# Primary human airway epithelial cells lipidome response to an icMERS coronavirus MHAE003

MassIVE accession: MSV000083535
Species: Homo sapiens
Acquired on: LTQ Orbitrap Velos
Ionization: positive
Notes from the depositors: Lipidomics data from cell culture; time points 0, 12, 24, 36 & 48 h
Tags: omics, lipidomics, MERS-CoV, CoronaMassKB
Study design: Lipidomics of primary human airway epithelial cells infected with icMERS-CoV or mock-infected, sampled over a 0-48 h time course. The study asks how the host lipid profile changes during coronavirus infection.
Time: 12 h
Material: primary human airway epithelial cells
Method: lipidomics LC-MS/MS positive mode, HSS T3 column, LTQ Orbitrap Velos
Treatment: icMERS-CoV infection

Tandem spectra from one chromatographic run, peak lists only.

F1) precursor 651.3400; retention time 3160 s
634.3970 (100), 295.3687 (68), 322.1105 (31), 632.8954 (8), 595.6141 (7), 594.5900 (7), 593.6514 (2), 322.9703 (2)

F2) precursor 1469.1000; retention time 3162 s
734.8325 (100), 735.8129 (77), 733.8076 (76), 736.8081 (30), 732.8307 (22), 748.8811 (14), 749.8545 (11), 747.8561 (10), 918.9834 (7), 750.8843 (5), 1409.6193 (5), 918.0164 (4), 920.0242 (4), 737.8893 (3), 746.8961 (2)

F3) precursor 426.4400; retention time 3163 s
398.7587 (100), 397.8746 (73), 311.3793 (53), 132.1572 (51), 218.2046 (49), 261.8512 (48), 362.4154 (46), 315.7148 (45), 99.9980 (44), 308.2992 (43), 171.1926 (42), 207.2497 (39), 295.7230 (38), 248.2514 (34), 340.1305 (24), 410.4723 (20), 354.7598 (20)

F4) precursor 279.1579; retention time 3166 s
205.1345 (100), 149.0500 (15), 205.8218 (13), 149.8421 (3), 207.2612 (3)

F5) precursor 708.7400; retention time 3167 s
184.0728 (100), 185.0764 (28), 186.0770 (12)

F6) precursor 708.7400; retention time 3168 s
184.1730 (100), 185.1352 (27), 186.1704 (16), 652.6912 (7), 356.3056 (5), 691.4174 (5)

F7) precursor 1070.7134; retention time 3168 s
584.7795 (100), 908.8846 (33), 746.8541 (22), 566.7896 (15), 1053.0005 (8), 548.7584 (4), 746.0236 (3), 585.8732 (3), 757.6650 (2)

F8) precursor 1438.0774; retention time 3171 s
706.7461 (100), 732.7908 (97), 746.8179 (14), 720.7840 (13), 915.9608 (8), 1379.3943 (6), 889.8068 (5), 707.4777 (5), 733.8008 (3)

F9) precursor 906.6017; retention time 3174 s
889.9658 (100), 872.0331 (64), 629.8729 (45), 734.8320 (42), 585.9626 (39), 824.8905 (32), 304.2521 (31), 521.6022 (31), 366.8567 (29), 598.6962 (27), 429.4634 (26), 888.9785 (25), 784.8552 (25), 708.8384 (20), 592.8945 (19), 169.8914 (18), 233.7804 (18), 618.4194 (18), 577.6722 (18), 307.2458 (17), 268.2515 (17), 769.7198 (17), 815.5035 (17), 613.8177 (17), 537.8890 (17), 283.8314 (17), 254.3145 (16), 327.2876 (16), 659.7871 (16), 776.5817 (15), 506.0315 (15), 658.7471 (14), 478.5173 (12), 404.6647 (12), 854.9587 (12), 846.6945 (12)

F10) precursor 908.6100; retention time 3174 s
584.8156 (100), 603.7588 (73), 890.9022 (27), 732.9755 (20), 360.2290 (10), 585.9426 (10), 722.7429 (9), 850.8020 (8), 747.0139 (8), 874.0859 (7), 738.8101 (7), 723.8691 (7), 579.4324 (6), 848.7860 (6), 597.7123 (6), 601.9258 (5), 750.8885 (5), 791.8140 (5), 583.8597 (5), 627.7441 (5), 769.4354 (4), 477.4625 (4), 885.7305 (4), 356.1766 (4), 734.8470 (4), 879.4406 (4), 776.7970 (4), 333.2098 (4), 859.5289 (4), 870.1670 (4), 611.7225 (3), 805.3451 (3), 808.8467 (3), 846.1300 (3), 767.9390 (3), 342.1573 (3)

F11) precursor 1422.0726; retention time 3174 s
690.7338 (100), 732.7452 (61), 691.7101 (40), 733.7536 (30), 746.8182 (13), 915.8590 (10), 704.7766 (7), 747.7798 (5), 705.8168 (5), 916.9900 (4), 1364.4722 (3), 1363.4429 (3), 873.9500 (3)

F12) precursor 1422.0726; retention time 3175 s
690.8015 (100), 732.8051 (72), 746.8961 (13), 704.8046 (12), 916.0149 (7), 873.9470 (5), 690.0128 (5), 733.7468 (4), 1363.4661 (4)

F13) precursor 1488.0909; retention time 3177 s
756.8009 (100), 732.7820 (93), 755.8766 (18), 770.8162 (13), 746.8138 (12), 754.8300 (10), 939.9388 (7), 1429.4708 (7), 915.9417 (5), 706.6656 (5), 782.8987 (4), 757.7150 (4), 695.7581 (2)

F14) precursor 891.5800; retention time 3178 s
631.7397 (100), 630.7458 (53), 629.7955 (39), 873.9174 (37), 859.8687 (27), 732.8416 (11), 532.3682 (9), 761.0645 (8), 876.4331 (7), 733.7072 (6), 861.9485 (6), 567.7273 (5), 748.7506 (5), 346.7177 (4), 705.9388 (4), 635.7269 (4), 758.9939 (4), 606.5371 (4), 866.8383 (4), 815.6411 (4), 879.5345 (4), 584.5443 (3), 662.8025 (3), 641.8586 (3), 747.7396 (3), 856.1191 (3), 341.6783 (3), 711.9097 (3), 306.1680 (3), 834.1868 (3), 317.1592 (2), 488.4319 (2), 692.8966 (2), 632.5116 (2)

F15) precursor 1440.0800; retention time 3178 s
733.7667 (100), 732.7791 (89), 707.7703 (88), 706.7679 (79), 734.7838 (27), 708.7510 (18), 747.7794 (16), 721.7950 (15), 916.9503 (11), 746.7860 (11), 720.7860 (11), 1380.3568 (8), 890.8929 (7), 915.8633 (6), 917.8873 (6), 706.1006 (6), 889.9381 (3), 748.8788 (3), 722.8811 (3), 1381.3925 (3)

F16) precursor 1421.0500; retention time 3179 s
732.7717 (100), 688.7695 (64), 733.8116 (48), 714.9499 (14), 689.9337 (13), 690.9531 (13), 730.9210 (12), 702.7982 (8), 716.8713 (6), 1267.1731 (5), 1403.4838 (5), 616.0703 (5), 915.8668 (4), 1370.8772 (4), 899.9540 (4), 472.5505 (4), 812.8318 (3), 1402.7423 (3), 916.7706 (3), 735.1268 (3), 708.2557 (3), 820.6055 (3), 799.7249 (3), 703.7314 (3), 897.9731 (3), 705.8340 (3), 1141.4595 (3), 415.4778 (3), 1344.2775 (3), 540.7810 (3), 603.5126 (2), 913.8730 (2), 1404.5122 (2), 705.0602 (2), 757.8000 (2), 924.9010 (2)

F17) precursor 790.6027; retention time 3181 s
732.7678 (100), 605.7180 (77), 603.7619 (11), 604.7313 (11), 184.1995 (6)

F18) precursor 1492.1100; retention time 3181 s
759.8037 (100), 733.8043 (94), 758.8386 (91), 732.8105 (91), 760.7890 (27), 734.8062 (20), 772.8530 (14), 773.8547 (14), 747.8309 (13), 746.8080 (12), 1432.4575 (9), 942.9291 (8), 916.9733 (6), 941.8527 (5), 915.9059 (4), 1433.5981 (4), 757.9550 (4), 748.8638 (4), 774.9081 (3), 735.8645 (2)

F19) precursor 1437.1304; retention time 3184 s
732.7498 (100), 915.8226 (95), 705.8000 (63), 746.8141 (12), 916.7456 (6), 704.8750 (5), 719.9120 (4), 733.8335 (4), 888.8776 (2)

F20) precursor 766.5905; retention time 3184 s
184.1868 (100), 748.8983 (16), 625.7621 (13), 707.7506 (5), 749.8457 (3), 377.4627 (3), 624.7744 (3), 583.7797 (2), 285.3481 (2)

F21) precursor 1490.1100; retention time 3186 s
758.8001 (100), 732.7709 (87), 772.8401 (13), 746.7917 (13), 941.8562 (6), 915.9146 (5), 1431.5179 (4), 733.8010 (4), 757.8851 (3), 759.6189 (3), 756.8154 (2)

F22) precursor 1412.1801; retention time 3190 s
706.8007 (100), 705.8302 (88), 889.9021 (64), 888.8604 (38), 707.7806 (26), 890.8788 (18), 720.8691 (4), 719.7998 (3)

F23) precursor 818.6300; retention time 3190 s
733.8297 (100), 633.8134 (48), 760.8389 (43), 800.8998 (42), 732.8156 (33), 184.2026 (30), 631.7391 (25), 801.9315 (25), 758.8997 (21), 759.8353 (21), 573.7654 (18), 677.8948 (13), 578.0922 (11), 747.8137 (10), 518.4189 (10), 185.1657 (9), 734.5083 (9), 731.7000 (8), 255.2927 (6), 517.6733 (6), 781.0864 (6), 690.8203 (6), 534.4402 (6), 688.7795 (6), 630.7170 (5), 651.8627 (5), 701.9165 (5), 529.6504 (5), 635.6565 (5), 612.1200 (5), 208.1154 (5), 636.7723 (5), 677.0264 (4), 519.6235 (4), 756.0338 (4), 718.9636 (3)

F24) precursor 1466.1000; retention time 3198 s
733.7897 (100), 732.8041 (89), 734.7578 (19), 747.8016 (15), 759.7889 (15), 746.7543 (12), 942.9358 (11), 760.7860 (10), 943.9027 (10), 706.8236 (9), 758.7822 (9), 916.9058 (7), 707.7974 (7), 915.8846 (4), 941.8906 (4), 1406.5042 (4), 705.8274 (4), 748.8491 (3), 944.9026 (2)

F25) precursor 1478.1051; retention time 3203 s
758.8412 (100), 720.8204 (83), 772.8201 (16), 734.8228 (14), 720.0775 (8), 732.7472 (8), 746.8119 (7), 941.9835 (7), 759.7802 (6), 903.8182 (5), 1419.5287 (5), 733.8079 (5), 744.9341 (5), 758.2111 (5), 760.8855 (4), 745.9330 (4), 718.9752 (4), 942.9904 (3)

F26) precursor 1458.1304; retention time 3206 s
883.8739 (100), 727.6895 (75), 754.7861 (75), 882.9390 (57), 884.8805 (47), 571.6852 (16), 544.8120 (9), 595.6810 (9), 668.4794 (9), 939.8633 (7), 409.1707 (6), 1442.2644 (6), 1431.2828 (5), 1124.8979 (5), 1433.2775 (5), 695.5741 (5), 308.2330 (5), 942.2039 (4), 597.6176 (4), 755.7983 (4), 725.8192 (4), 758.8465 (4), 742.8604 (4), 1422.9956 (4), 1341.1316 (3), 1358.1653 (3), 937.9773 (3), 641.7308 (3), 1406.9933 (3), 330.8718 (3), 669.1189 (3), 1232.0114 (3), 677.7201 (2), 1400.3513 (2), 744.8069 (2), 1310.4730 (2)

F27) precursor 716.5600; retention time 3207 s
184.1503 (100), 574.7520 (100), 575.7401 (91), 573.7614 (15), 184.7742 (11)

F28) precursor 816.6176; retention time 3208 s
631.8257 (100), 184.1901 (61), 758.9337 (29), 630.8738 (10), 629.8365 (9), 184.9556 (5), 757.8385 (3)

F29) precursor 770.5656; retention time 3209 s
184.0803 (100), 711.6770 (100), 363.3919 (5), 364.4051 (4), 629.8927 (4), 587.6392 (4), 752.7606 (2), 712.5806 (2)

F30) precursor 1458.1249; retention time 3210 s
883.8873 (100), 882.8281 (92), 1431.8385 (17), 308.2835 (10), 726.9229 (9), 722.8778 (6), 750.0903 (5), 721.9594 (5), 709.1276 (5), 734.8555 (4), 663.7676 (4), 737.0366 (4), 529.2527 (4), 1207.0692 (4), 1293.7166 (4), 738.1655 (3), 1399.4618 (3), 732.9379 (3), 1444.4508 (3), 1337.5796 (3), 1384.9390 (3), 1044.1864 (3), 881.0219 (3), 723.8051 (3), 919.0348 (3), 666.8584 (2), 816.9366 (2), 333.3332 (2), 1124.0632 (2), 725.7015 (2), 1133.2805 (2), 734.1729 (2), 955.3441 (2)

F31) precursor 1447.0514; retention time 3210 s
716.8135 (100), 732.8014 (59), 690.8284 (33), 758.9360 (20), 746.8856 (13), 715.8341 (12), 733.8485 (12), 730.8599 (10), 1389.2860 (9), 714.7773 (8), 734.8130 (4), 772.8779 (4), 915.9807 (4), 941.9641 (3), 749.0634 (2), 899.0117 (2)

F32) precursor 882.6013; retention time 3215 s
308.2740 (100), 865.0074 (23), 586.7347 (23), 559.7285 (19), 697.9497 (19), 822.8715 (16), 759.1318 (15), 363.4117 (15), 627.8531 (14), 520.6365 (11), 824.7977 (11), 850.8861 (10), 309.3075 (10), 613.7554 (9), 575.8254 (8), 781.1648 (8), 585.6831 (8), 696.8099 (8), 305.9901 (7), 629.8569 (7), 823.7416 (7), 741.9675 (7), 324.2955 (7), 628.4797 (7), 642.7334 (7), 714.1976 (7), 502.3591 (7), 621.5312 (7), 836.1769 (7), 541.6699 (6), 626.5986 (6), 715.0145 (6), 638.0702 (6), 652.7063 (6), 826.2242 (6), 834.0652 (6)

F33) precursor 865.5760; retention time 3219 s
734.8448 (100), 733.8462 (30), 732.9437 (13), 680.8353 (8), 848.0594 (8), 605.8090 (6), 592.4618 (2)

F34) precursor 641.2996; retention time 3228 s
624.3872 (100), 340.2057 (23), 622.8671 (6)

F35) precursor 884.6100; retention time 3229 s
690.8654 (100), 824.8673 (60), 827.0507 (47), 866.9890 (31), 629.7604 (24), 868.2391 (22), 310.3015 (20), 779.1324 (17), 699.9650 (17), 551.1616 (15), 759.8618 (15), 308.0309 (15), 807.6106 (14), 758.8177 (14), 849.3717 (12), 549.8187 (12), 852.0131 (12), 281.9628 (11), 337.6782 (11), 491.7534 (11), 604.7146 (11), 578.0299 (11), 279.9494 (10), 587.9713 (10), 866.1473 (9), 353.0893 (9), 698.6884 (9), 541.7502 (9), 853.0446 (9), 746.7571 (9), 559.7896 (9), 603.8839 (9), 876.0377 (8), 517.6101 (8), 767.1083 (8), 661.7874 (8)

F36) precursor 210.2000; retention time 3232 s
138.1328 (100), 153.1606 (18)

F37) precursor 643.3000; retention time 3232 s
626.3538 (100), 342.2180 (11), 624.8355 (8), 341.2010 (6), 340.2456 (6), 627.0065 (2)

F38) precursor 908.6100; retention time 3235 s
584.8395 (100), 714.8032 (43), 887.8893 (34), 605.6975 (23), 586.1424 (18), 646.9988 (16), 713.8613 (15), 431.2658 (13), 759.8037 (12), 655.7965 (11), 851.2595 (10), 281.1318 (10), 642.8320 (9), 350.1823 (9), 803.0576 (9), 732.8778 (8), 874.8109 (8), 301.3230 (7), 562.7667 (7), 890.5228 (7), 388.2717 (7), 679.6912 (6), 711.1783 (6), 610.4664 (6), 448.7928 (5), 853.3862 (5), 601.7330 (5), 359.2310 (5), 648.8177 (5), 820.5422 (5), 681.2930 (4), 876.9747 (4), 428.0179 (4), 198.0139 (4), 534.4373 (4), 766.1860 (4)

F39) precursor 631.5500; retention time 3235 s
342.4186 (100), 343.4225 (58), 341.4185 (44), 272.3147 (6), 614.8007 (3), 346.4054 (2), 613.8687 (2)

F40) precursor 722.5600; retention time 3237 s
184.1600 (100), 185.1284 (27), 597.7462 (13), 598.7302 (8), 186.0852 (5)
